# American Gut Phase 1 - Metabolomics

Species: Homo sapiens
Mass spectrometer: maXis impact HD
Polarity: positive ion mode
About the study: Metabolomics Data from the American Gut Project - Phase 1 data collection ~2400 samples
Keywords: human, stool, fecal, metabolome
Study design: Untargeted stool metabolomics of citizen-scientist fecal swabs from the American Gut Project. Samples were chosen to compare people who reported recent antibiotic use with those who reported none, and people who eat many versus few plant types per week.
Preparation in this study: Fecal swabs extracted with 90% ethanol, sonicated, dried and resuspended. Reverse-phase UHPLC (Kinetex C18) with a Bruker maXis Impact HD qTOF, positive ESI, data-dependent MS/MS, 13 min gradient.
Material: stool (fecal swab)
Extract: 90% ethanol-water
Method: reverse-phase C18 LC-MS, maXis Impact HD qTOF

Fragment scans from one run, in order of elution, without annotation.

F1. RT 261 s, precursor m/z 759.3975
124.0816 [12]
133.0839 [20]
155.0739 [18]
161.0763 [16]
162.0860 [12]
178.0892 [17]
210.1265 [18]
245.1185 [13]
270.1468 [79]
271.1462 [25]
280.1335 [69]
281.1321 [19]
303.1691 [100]
304.1731 [25]
335.2140 [19]
345.1810 [43]
346.1766 [14]
382.2284 [14]
395.2317 [85]
396.2398 [11]
405.2170 [37]
427.1814 [14]
467.2276 [14]
468.2361 [17]
470.2623 [25]
471.2766 [12]
491.2167 [22]
561.1658 [11]
595.3563 [42]
596.3409 [18]
697.3873 [13]
712.4044 [43]
731.9969 [12]
756.4167 [20]
757.3751 [25]
759.3992 [39]

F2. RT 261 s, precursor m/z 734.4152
89.0634 [10]
146.0918 [10]
194.1195 [14]
199.1339 [16]
204.1049 [20]
206.0211 [10]
206.1169 [33]
208.1358 [9]
220.1337 [25]
222.1545 [12]
247.1427 [20]
259.1408 [9]
299.1425 [16]
300.1453 [9]
310.1416 [12]
325.1940 [11]
371.1905 [20]
372.1998 [14]
372.2442 [18]
429.7347 [10]
430.2384 [10]
442.2219 [18]
495.2855 [11]
496.2771 [32]
511.2591 [12]
566.3292 [12]
606.1065 [9]
621.3665 [46]
622.3598 [26]
645.3787 [17]
668.8865 [11]
690.4181 [22]
691.4338 [14]
692.4244 [22]
732.3953 [19]
734.4145 [100]

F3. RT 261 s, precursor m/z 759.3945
89.0581 [39]
133.0862 [30]
155.0701 [18]
166.0821 [14]
180.1008 [16]
210.1296 [14]
252.1290 [23]
268.1346 [11]
270.1465 [100]
271.1536 [23]
272.1543 [13]
280.1302 [61]
281.1340 [17]
283.1647 [12]
293.1864 [15]
303.1738 [34]
304.1382 [16]
304.1654 [13]
324.1215 [14]
345.1847 [34]
367.2032 [12]
395.2299 [48]
396.2319 [21]
405.2223 [34]
419.1326 [11]
467.2079 [14]
468.2194 [12]
470.2601 [26]
489.2890 [12]
595.3543 [41]
681.2646 [13]
697.3105 [11]
712.3982 [11]
741.0922 [11]
756.3699 [13]
759.3926 [33]

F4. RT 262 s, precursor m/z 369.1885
81.0694 [10]
123.1157 [8]
125.0964 [7]
126.0910 [8]
130.0229 [8]
132.0783 [12]
139.0718 [9]
142.9576 [7]
145.0228 [9]
147.0804 [7]
149.1295 [7]
150.1042 [7]
177.1024 [10]
181.0800 [12]
192.1172 [7]
223.1243 [8]
224.1561 [9]
229.1195 [8]
242.1236 [8]
249.9492 [12]
250.9125 [9]
262.2300 [11]
276.7073 [10]
289.9454 [9]
301.7130 [11]
308.1292 [8]
308.7441 [9]
308.9384 [8]
309.1661 [17]
311.1703 [9]
315.1958 [9]
341.6584 [10]
353.1565 [8]
358.1196 [8]
367.2033 [13]
369.1889 [100]

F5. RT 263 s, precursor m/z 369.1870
83.0095 [7]
83.0722 [8]
95.0859 [11]
97.0606 [9]
146.0406 [9]
149.1336 [11]
171.0668 [8]
181.0697 [9]
182.9738 [11]
187.0272 [6]
187.1244 [10]
195.1238 [7]
214.9104 [7]
221.1354 [10]
225.0791 [8]
229.0096 [9]
231.9845 [11]
268.1879 [10]
269.1552 [9]
270.0656 [8]
273.1057 [7]
296.7091 [11]
303.9351 [13]
309.1345 [8]
309.1670 [17]
309.9482 [8]
310.0854 [7]
313.9398 [8]
332.9926 [7]
333.1918 [13]
334.9498 [8]
369.1854 [100]

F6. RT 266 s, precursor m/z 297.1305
93.0677 [4]
95.0864 [5]
96.0854 [5]
105.0342 [4]
153.0918 [5]
155.1051 [9]
157.1004 [4]
159.0073 [3]
161.0096 [4]
179.0650 [2]
199.1156 [3]
202.1684 [6]
214.1745 [3]
214.9405 [5]
215.1231 [4]
216.1332 [7]
216.1885 [3]
217.0366 [3]
237.1105 [9]
237.1832 [3]
238.1150 [5]
245.1019 [3]
257.9746 [4]
268.9813 [2]
291.0846 [3]
295.1530 [12]
295.1984 [5]
297.1322 [100]

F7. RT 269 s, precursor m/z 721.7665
87.0413 [18]
89.0585 [100]
102.0675 [8]
124.0932 [9]
133.0842 [81]
146.0887 [14]
157.0849 [9]
161.9187 [9]
168.1094 [8]
175.1010 [13]
177.1115 [39]
188.1024 [18]
196.0953 [10]
199.1268 [41]
200.1154 [10]
219.1224 [17]
221.1374 [18]
232.1301 [15]
243.1252 [10]
261.1334 [9]
265.1611 [10]
300.7419 [9]
305.8691 [10]
310.1978 [8]
328.1664 [9]
339.1473 [8]
397.2483 [10]
535.2836 [10]
573.8220 [8]
613.3239 [8]
623.3574 [8]
626.8783 [9]
661.4106 [11]
669.8574 [10]
701.4007 [14]
719.4395 [9]

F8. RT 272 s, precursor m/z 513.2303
89.0567 [14]
95.0102 [11]
95.0877 [9]
102.0657 [10]
107.0841 [8]
124.1205 [9]
133.0798 [8]
146.0971 [10]
149.1003 [8]
150.1351 [9]
173.1153 [7]
179.0540 [11]
191.1489 [12]
203.1764 [9]
228.8575 [17]
246.7701 [13]
248.1684 [11]
288.9931 [9]
301.1619 [8]
315.2077 [9]
325.0084 [8]
333.1728 [13]
357.1483 [8]
374.2039 [10]
384.7328 [8]
392.2214 [9]
393.1897 [12]
402.2387 [8]
449.0249 [8]
453.1933 [12]
457.2521 [9]
491.7865 [9]
510.0993 [8]
510.4121 [8]
511.2634 [14]
513.2264 [100]

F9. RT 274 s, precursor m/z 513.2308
81.0741 [6]
83.0095 [8]
87.0471 [6]
95.0834 [7]
106.0586 [8]
131.0698 [20]
133.0692 [8]
137.0625 [12]
166.0882 [9]
173.1328 [18]
177.1118 [13]
189.0717 [7]
191.1427 [15]
199.1256 [7]
201.1278 [7]
211.0446 [6]
243.1306 [8]
247.0787 [6]
247.7757 [8]
249.1153 [7]
256.9985 [7]
268.1606 [7]
283.1572 [8]
305.1950 [7]
357.2099 [9]
381.1698 [7]
393.1871 [7]
394.1918 [6]
459.2654 [7]
464.6638 [9]
469.1923 [7]
500.2995 [8]
510.1132 [9]
511.2720 [14]
511.3055 [13]
513.2310 [100]

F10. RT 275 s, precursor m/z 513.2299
100.9865 [30]
107.0909 [46]
117.0676 [29]
131.0720 [53]
133.1012 [28]
137.0955 [44]
146.1020 [35]
157.1286 [42]
167.1284 [28]
173.1275 [33]
187.1087 [35]
191.1467 [44]
193.0889 [44]
221.1231 [60]
231.1563 [29]
232.1345 [42]
233.1658 [37]
235.0863 [39]
268.1649 [42]
273.1468 [53]
277.1487 [37]
297.1826 [30]
311.1586 [35]
388.2050 [34]
391.2083 [30]
395.0326 [35]
395.0861 [33]
437.1653 [33]
447.1800 [33]
453.2083 [100]
491.2544 [29]
495.2357 [39]
497.3414 [30]
505.2685 [41]
511.2501 [46]
511.3265 [37]

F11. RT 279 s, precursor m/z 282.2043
89.0583 [4]
115.0355 [4]
117.0718 [3]
157.0890 [3]
157.1222 [4]
159.1553 [3]
172.0436 [4]
172.1216 [5]
186.9854 [2]
205.1138 [2]
209.1525 [3]
220.0578 [3]
221.0992 [3]
223.1677 [5]
236.1092 [3]
259.0559 [2]
264.2559 [5]
282.2058 [100]

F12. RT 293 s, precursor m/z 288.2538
88.0743 [15]
95.0868 [6]
125.1053 [5]
140.0054 [7]
143.1404 [9]
151.1456 [5]
153.0244 [7]
153.1245 [14]
156.0088 [6]
169.0182 [6]
169.1206 [7]
170.0469 [12]
170.9509 [7]
171.0504 [5]
176.9942 [4]
177.1003 [8]
189.1095 [5]
195.0394 [5]
195.1290 [4]
202.1063 [5]
209.1593 [6]
210.0436 [6]
211.1640 [5]
215.0274 [7]
219.1300 [6]
236.0286 [5]
242.0733 [6]
242.2463 [15]
270.2474 [6]
284.0981 [8]
288.2551 [100]

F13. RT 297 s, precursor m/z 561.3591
105.8492 [8]
155.0187 [8]
170.0455 [19]
172.0437 [14]
177.1009 [8]
179.1006 [7]
184.1525 [12]
200.0164 [8]
205.1230 [7]
219.0947 [7]
219.9485 [9]
225.0963 [7]
227.0343 [8]
237.1405 [11]
243.1381 [12]
248.9997 [8]
253.1097 [46]
254.1065 [23]
255.0212 [9]
277.0119 [7]
300.1506 [9]
313.1468 [8]
318.0182 [9]
319.1459 [15]
336.1754 [9]
355.1525 [8]
401.2440 [11]
403.1588 [8]
429.2495 [10]
440.7012 [10]
457.6862 [8]
523.3046 [10]
529.2758 [8]
550.2909 [11]
551.6752 [9]
561.3611 [100]

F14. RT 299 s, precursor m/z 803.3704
133.0870 [13]
143.1343 [6]
167.1266 [23]
170.0481 [49]
172.0419 [13]
184.1569 [46]
195.0486 [11]
201.1822 [38]
202.1788 [7]
209.1545 [9]
219.0918 [8]
263.1025 [7]
294.1628 [9]
311.1779 [12]
319.0949 [6]
319.1476 [15]
319.2835 [6]
321.1371 [16]
336.1668 [46]
337.1740 [18]
338.1632 [9]
353.1909 [35]
361.1738 [6]
378.2003 [9]
488.1853 [6]
490.1775 [6]
501.3414 [6]
505.2112 [100]
506.2110 [20]
507.1264 [6]
507.2098 [45]
508.2117 [11]
509.2060 [6]
570.2875 [6]
735.3705 [6]
792.8560 [9]

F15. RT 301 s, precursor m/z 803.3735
145.0835 [5]
153.0172 [11]
159.1600 [12]
167.1302 [7]
170.0462 [38]
172.0466 [7]
184.1539 [49]
195.0480 [12]
201.1810 [23]
202.1839 [6]
209.1466 [5]
266.2434 [6]
301.1501 [5]
311.1773 [9]
319.1427 [17]
320.1451 [8]
321.1362 [6]
336.1686 [47]
338.1708 [12]
353.1956 [59]
354.1834 [6]
355.1950 [20]
363.1726 [6]
426.3059 [5]
446.1556 [8]
469.2120 [5]
482.9118 [5]
488.1832 [11]
502.3299 [5]
505.2104 [100]
506.2035 [12]
507.2065 [62]
508.2174 [16]
509.2008 [7]
767.0878 [5]
803.3751 [36]

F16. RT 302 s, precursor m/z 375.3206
132.0979 [2]
185.8465 [2]
226.2205 [2]
270.2432 [100]
271.2456 [24]
272.2507 [2]
357.2851 [5]
358.2843 [2]
375.3221 [32]

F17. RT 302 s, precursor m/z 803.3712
142.1331 [7]
167.1282 [16]
170.0470 [32]
171.0483 [5]
172.0461 [10]
184.1547 [60]
195.0393 [4]
201.1835 [41]
202.1867 [8]
209.1549 [10]
265.1306 [4]
311.1740 [9]
313.1688 [6]
319.1416 [12]
320.1502 [6]
321.1426 [7]
336.1681 [43]
337.1754 [8]
338.1644 [19]
353.1980 [35]
353.4070 [4]
354.2022 [15]
363.1590 [4]
378.1938 [9]
413.2788 [4]
473.1551 [10]
488.1822 [8]
489.1891 [7]
490.1805 [9]
505.2076 [100]
506.2103 [28]
507.2080 [55]
508.2122 [7]
509.2041 [8]
801.4345 [4]
803.3763 [19]

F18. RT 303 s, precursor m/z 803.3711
125.1056 [4]
142.1328 [5]
153.0195 [3]
159.1577 [5]
167.1283 [8]
170.0472 [25]
172.0439 [6]
178.0090 [2]
184.1556 [30]
185.1563 [4]
197.0379 [6]
201.1802 [16]
202.1824 [3]
209.1469 [6]
294.1501 [3]
296.1412 [2]
319.1432 [6]
320.1458 [3]
321.1439 [3]
336.1693 [43]
337.1722 [2]
338.1639 [6]
339.1637 [3]
353.1955 [27]
354.1979 [6]
355.1955 [8]
361.1595 [3]
378.2052 [3]
488.1813 [6]
490.1787 [5]
505.2104 [100]
506.2104 [31]
507.2067 [62]
508.2091 [10]
509.2026 [5]
803.3703 [28]

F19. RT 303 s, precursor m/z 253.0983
100.1109 [2]
101.0940 [21]
125.1067 [24]
126.0101 [4]
128.0257 [11]
130.0226 [2]
142.1331 [10]
153.0206 [55]
154.0228 [3]
155.0176 [13]
159.1598 [4]
167.1282 [9]
170.0472 [100]
171.0491 [10]
172.0436 [25]
177.1016 [61]
178.0166 [3]
178.0997 [16]
184.1548 [27]
195.0423 [6]
201.1799 [2]

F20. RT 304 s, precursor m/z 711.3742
127.0397 [10]
157.0995 [8]
171.1002 [8]
177.1112 [13]
180.1019 [8]
253.1093 [7]
265.1662 [8]
297.8577 [8]
342.1745 [13]
343.1367 [11]
343.1700 [24]
357.1922 [13]
358.2061 [12]
397.2177 [12]
401.2197 [8]
442.1888 [9]
443.2015 [24]
444.1925 [9]
451.1794 [7]
459.1934 [12]
461.2074 [43]
462.2159 [10]
488.7462 [10]
568.2829 [8]
569.2886 [21]
584.2675 [8]
585.2780 [11]
586.2172 [8]
586.2938 [64]
587.2513 [8]
587.2961 [21]
606.0593 [9]
674.3531 [9]
708.3714 [11]
709.3605 [21]
711.3751 [100]

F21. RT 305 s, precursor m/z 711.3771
89.0570 [4]
113.0585 [5]
126.0899 [7]
133.0852 [5]
159.1173 [5]
203.1257 [5]
253.0742 [5]
254.1050 [8]
294.1154 [6]
295.1791 [5]
309.1865 [6]
324.2344 [5]
328.1557 [5]
343.1685 [16]
349.1921 [5]
372.1940 [5]
401.1870 [9]
443.1997 [22]
444.2014 [5]
459.1856 [10]
460.1530 [5]
461.2107 [26]
462.2048 [13]
538.7388 [4]
568.2875 [7]
569.2825 [7]
585.2759 [5]
586.2914 [64]
587.2947 [24]
614.4623 [6]
649.3312 [4]
675.3585 [6]
707.4198 [6]
708.0540 [5]
709.3598 [13]
711.3774 [100]

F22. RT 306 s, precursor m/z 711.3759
148.0763 [14]
177.1163 [19]
254.1128 [11]
255.1923 [10]
314.1775 [12]
317.2299 [12]
325.1525 [14]
339.1462 [11]
340.1658 [11]
342.1631 [17]
343.1612 [21]
357.2743 [11]
399.1686 [10]
401.1914 [14]
402.1958 [11]
411.1873 [12]
415.2759 [24]
428.2154 [14]
433.1942 [11]
436.8189 [11]
461.2052 [54]
470.3125 [11]
486.0460 [11]
503.0713 [11]
568.2839 [43]
585.2756 [12]
586.2255 [12]
586.2913 [74]
587.2872 [21]
608.3193 [11]
634.3416 [15]
661.3523 [11]
703.3160 [11]
709.3727 [13]
709.8354 [12]
711.3756 [100]

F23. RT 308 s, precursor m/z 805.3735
125.1034 [4]
142.1326 [6]
159.1606 [9]
167.1293 [14]
170.0478 [40]
171.0448 [5]
172.0470 [9]
184.1550 [74]
185.1561 [6]
195.0409 [6]
201.1823 [38]
202.1860 [8]
209.1539 [7]
226.1768 [5]
253.1103 [4]
311.1748 [6]
319.1413 [21]
320.1443 [5]
321.1416 [9]
336.1694 [73]
337.1760 [10]
338.1669 [14]
353.1962 [50]
354.1981 [7]
355.1929 [17]
361.1772 [4]
471.1580 [4]
488.1895 [9]
490.1816 [5]
505.2090 [100]
506.2129 [32]
507.2066 [59]
508.2127 [21]
509.2026 [18]
803.3659 [22]
805.3689 [17]

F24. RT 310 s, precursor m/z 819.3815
80.9863 [10]
107.0693 [8]
135.1195 [7]
142.1330 [12]
159.1582 [14]
167.1263 [18]
170.0486 [21]
172.0466 [17]
173.0751 [8]
177.1071 [9]
184.1555 [52]
187.0740 [9]
200.2382 [11]
201.1818 [36]
209.1484 [13]
230.2457 [7]
273.1598 [8]
294.3359 [7]
336.1678 [40]
338.1752 [15]
353.1946 [47]
354.1967 [7]
355.1872 [14]
361.1546 [9]
439.2784 [8]
473.1570 [11]
488.1911 [15]
505.2098 [100]
506.2094 [42]
507.1432 [15]
507.2104 [46]
507.2734 [12]
509.2072 [15]
811.8951 [9]
817.3823 [30]
817.4510 [18]

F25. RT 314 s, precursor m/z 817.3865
125.1066 [13]
142.1363 [12]
159.1566 [9]
167.1284 [23]
170.0478 [45]
172.0417 [20]
184.1559 [100]
195.0438 [19]
200.2452 [8]
201.1806 [57]
202.1806 [9]
221.1414 [10]
237.0675 [8]
253.1070 [12]
254.1069 [9]
311.1730 [10]
319.1434 [22]
320.1441 [9]
321.1446 [12]
322.1430 [9]
336.1701 [97]
337.1763 [12]
338.1643 [28]
353.1998 [64]
354.1902 [17]
355.1870 [15]
378.1960 [9]
447.7482 [7]
488.1811 [26]
490.1840 [16]
505.2114 [97]
506.2098 [42]
507.2090 [73]
508.2110 [16]
509.2080 [13]
817.3798 [38]

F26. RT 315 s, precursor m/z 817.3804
125.1081 [6]
159.1585 [21]
167.1265 [18]
170.0474 [47]
172.0435 [9]
177.1088 [5]
184.1553 [83]
185.1590 [9]
195.0438 [6]
200.2384 [6]
201.1826 [44]
209.1500 [10]
226.1755 [5]
255.1118 [6]
311.1743 [10]
319.1395 [29]
320.1419 [10]
321.1376 [9]
336.1687 [67]
337.1744 [20]
338.1669 [21]
353.1995 [49]
354.1946 [8]
355.1925 [15]
361.1617 [6]
471.1588 [7]
472.1654 [8]
473.1551 [9]
488.1847 [19]
490.1860 [8]
505.2093 [100]
506.2119 [39]
507.2060 [65]
508.2110 [13]
509.2111 [11]
817.3882 [52]

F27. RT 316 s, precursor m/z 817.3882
125.1059 [3]
142.1337 [6]
159.1591 [11]
167.1283 [11]
170.0461 [32]
172.0435 [8]
184.1556 [45]
195.0430 [7]
197.0379 [3]
201.1809 [35]
202.1817 [4]
209.1507 [5]
226.1787 [5]
302.1194 [3]
305.0336 [3]
311.1768 [9]
319.1436 [16]
321.1404 [7]
336.1198 [3]
336.1695 [81]
337.1726 [11]
338.1678 [15]
353.1981 [41]
354.1930 [11]
355.1960 [18]
361.1659 [7]
473.1542 [5]
488.1779 [6]
489.1834 [4]
490.1878 [8]
505.2115 [100]
506.2142 [15]
507.2089 [55]
508.2105 [10]
509.2065 [4]
817.3915 [15]

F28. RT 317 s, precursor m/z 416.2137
119.0849 [100]
120.0884 [11]
133.0690 [3]
135.0785 [15]
147.0730 [3]
221.1498 [2]
281.1362 [4]
391.1388 [2]
416.2162 [2]

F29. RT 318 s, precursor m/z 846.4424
85.0265 [4]
119.0844 [80]
133.0862 [10]
135.0796 [13]
147.0589 [4]
179.0933 [6]
230.2471 [15]
243.1336 [6]
253.1111 [5]
255.1087 [5]
271.1190 [5]
277.1903 [5]
281.1479 [10]
282.1411 [5]
353.1757 [4]
356.1940 [7]
365.2273 [8]
383.0822 [6]
411.1831 [8]
415.2109 [100]
416.2200 [22]
417.2169 [4]
417.3690 [5]
432.2392 [31]
433.2451 [10]
437.1594 [5]
437.1953 [22]
505.1965 [6]
548.1918 [4]
635.4162 [7]
642.6768 [6]
726.2993 [7]
762.2838 [6]
801.4852 [6]
842.3399 [7]
843.4102 [4]

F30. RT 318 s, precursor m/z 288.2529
81.0677 [4]
88.0741 [50]
89.0751 [4]
106.0854 [100]
107.0870 [6]
125.1034 [3]
170.0530 [2]
184.1691 [2]
226.2177 [2]
227.2019 [26]
228.2050 [5]
270.2413 [8]
285.3115 [3]
286.2846 [3]
288.2546 [84]

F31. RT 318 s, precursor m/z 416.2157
103.0504 [2]
107.0839 [4]
117.0694 [3]
119.0847 [100]
120.0882 [14]
129.0524 [2]
133.0620 [5]
134.0681 [2]
135.0797 [17]
161.1314 [2]
281.1385 [4]

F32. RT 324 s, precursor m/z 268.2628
85.1018 [4]
95.0407 [4]
98.9824 [25]
126.0998 [3]
140.0222 [5]
145.1032 [5]
153.0198 [4]
155.0193 [2]
167.1283 [6]
169.0919 [3]
170.0481 [2]
172.0473 [5]
180.0372 [2]
181.0345 [4]
190.1069 [16]
191.1073 [4]
195.1360 [3]
197.0317 [3]
208.1555 [4]
211.2025 [4]
212.2104 [5]
228.0650 [3]
235.1716 [4]
268.2638 [100]

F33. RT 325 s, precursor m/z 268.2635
85.0514 [3]
98.9851 [24]
99.0789 [4]
99.1147 [4]
125.1103 [8]
126.1100 [6]
128.0281 [4]
149.1263 [4]
151.1426 [3]
153.0231 [3]
154.0351 [3]
170.0459 [6]
171.0464 [4]
171.1109 [5]
174.0215 [3]
184.1584 [4]
190.1079 [6]
196.0393 [5]
197.0392 [4]
208.0916 [3]
215.1880 [5]
218.0935 [3]
252.2252 [3]
268.2629 [100]

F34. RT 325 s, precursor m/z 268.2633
81.0709 [3]
83.0830 [2]
86.0706 [2]
98.9847 [22]
112.0803 [3]
116.9932 [2]
142.1324 [3]
149.1353 [4]
153.0152 [2]
153.0844 [3]
170.0458 [6]
172.0266 [3]
178.1590 [3]
184.1557 [5]
189.1707 [2]
191.1073 [2]
195.0482 [3]
209.1520 [3]
211.2068 [3]
222.0550 [2]
223.1499 [3]
239.1486 [2]
241.1482 [3]
251.1977 [3]
268.2632 [100]

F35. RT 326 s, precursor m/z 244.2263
86.0551 [4]
123.1155 [14]
143.0678 [5]
183.1741 [6]
188.0950 [5]
201.1176 [6]
202.2162 [19]
226.2162 [5]
227.2035 [22]
228.2058 [6]
230.1173 [7]
234.1325 [6]
244.2285 [100]

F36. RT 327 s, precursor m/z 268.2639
81.0626 [2]
95.0841 [3]
97.0955 [3]
98.9830 [29]
104.9350 [2]
117.0019 [4]
126.1108 [3]
141.0520 [4]
153.0207 [5]
155.0183 [4]
156.0356 [4]
170.0432 [2]
171.0501 [9]
177.1006 [3]
183.0595 [2]
184.1514 [2]
189.1646 [2]
190.1123 [3]
191.1046 [8]
191.1434 [2]
196.0567 [2]
216.9939 [2]
228.1136 [2]
249.2205 [2]
266.1168 [6]
266.2056 [3]
268.2649 [100]

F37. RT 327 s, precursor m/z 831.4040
125.1035 [8]
142.1365 [15]
167.1269 [16]
168.0915 [9]
170.0477 [45]
172.0467 [9]
178.0168 [7]
184.1548 [53]
185.1587 [11]
195.0390 [7]
200.2412 [9]
201.1834 [31]
214.2495 [9]
226.1764 [14]
254.1079 [10]
304.1259 [8]
311.1745 [18]
319.1461 [23]
336.1655 [66]
337.1783 [8]
338.1680 [21]
339.1684 [7]
353.0957 [8]
353.1956 [51]
354.1882 [7]
355.2028 [19]
371.3238 [7]
488.1833 [13]
490.1774 [28]
505.2092 [100]
506.2136 [12]
507.2071 [77]
508.2151 [17]
828.3784 [7]
829.4032 [9]
831.4049 [41]

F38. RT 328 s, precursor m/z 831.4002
125.1048 [7]
159.1584 [6]
167.1307 [34]
170.0504 [25]
171.0478 [6]
172.0444 [18]
184.1553 [71]
185.1617 [10]
195.0437 [6]
197.0480 [9]
200.2335 [6]
201.1799 [35]
249.8640 [6]
253.1117 [7]
294.1483 [14]
311.1742 [13]
319.1429 [23]
320.1515 [6]
336.1674 [61]
337.1763 [11]
338.1668 [22]
339.1595 [6]
353.1915 [41]
355.1932 [11]
378.1926 [11]
488.1865 [12]
489.1781 [9]
505.1528 [7]
505.2104 [100]
506.2096 [35]
507.2079 [76]
508.2130 [16]
827.3615 [9]
828.3707 [9]
829.3901 [6]
831.3962 [30]

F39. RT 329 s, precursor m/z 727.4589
109.8566 [2]
170.0493 [3]
177.1077 [3]
211.1466 [3]
214.2495 [2]
225.1503 [2]
253.0994 [8]
254.1083 [8]
336.2205 [3]
337.1014 [12]
357.2723 [6]
357.3104 [2]
358.2805 [4]
410.3347 [4]
411.2142 [3]
413.2710 [6]
415.2838 [100]
416.2844 [27]
417.2885 [8]
433.2937 [17]
434.3001 [6]
485.0483 [2]
667.2800 [2]
724.3256 [8]
725.3421 [7]
725.4093 [3]

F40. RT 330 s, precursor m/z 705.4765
95.0853 [2]
147.1159 [3]
149.0569 [5]
150.0636 [2]
161.1324 [3]
163.1455 [2]
175.1519 [3]
177.1630 [2]
181.1183 [4]
187.1512 [2]
189.1643 [3]
195.1407 [4]
215.1812 [4]
221.1531 [2]
225.1633 [4]
247.1713 [3]
253.1087 [4]
254.1069 [2]
261.1832 [3]
275.1988 [2]
321.2521 [3]
339.2662 [8]
340.2701 [3]
345.2112 [2]
355.2623 [12]
356.2621 [3]
357.2783 [100]
358.2811 [25]
359.2810 [5]
373.2722 [14]
374.2769 [4]
375.2850 [9]
376.2964 [2]
